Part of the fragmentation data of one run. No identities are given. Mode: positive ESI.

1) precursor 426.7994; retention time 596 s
90.9775|1000 180.0969|67 190.9254|152 191.9024|193 192.9059|319 240.9310|263 258.8788|63 260.8592|241 262.0634|348 294.9357|222 342.8380|285 382.8098|170

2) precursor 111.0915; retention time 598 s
78.9974|121 79.0170|461 87.0079|149 88.0043|315 88.0226|613 89.0032|377 91.0255|120 97.0097|525 97.0278|459 98.0082|116 99.9506|122 100.0122|808 100.0306|298 101.0108|181 105.1269|150 106.0154|1000 107.0140|194 107.0241|167 109.0196|974 111.0895|903

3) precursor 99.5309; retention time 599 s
79.0190|246 87.0045|104 88.0235|1000 96.0097|69 97.0092|146 97.0293|518

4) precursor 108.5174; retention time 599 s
79.0185|177 87.0033|182 88.0025|243 89.0046|431 89.9625|106 90.9478|145 92.9490|127 96.0095|574 97.0095|302 97.0273|271 98.0154|1000 101.0094|377 104.0185|169 106.0147|156

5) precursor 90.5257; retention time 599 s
79.0180|442 88.0229|1000

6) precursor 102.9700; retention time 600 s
81.0161|88 84.9597|1000 88.0237|247 90.0188|56 91.0248|73 97.0319|269 100.0332|78 102.9695|291

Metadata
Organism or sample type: Homo sapiens
Acquired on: maXis
Extract: ethanol-water 1:1
Method: C18 reverse phase, ESI positive, maXis
Material: facial skin swab
Clinical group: healthy
Project: Shiseido skin samples
Keywords: skin, beauty products
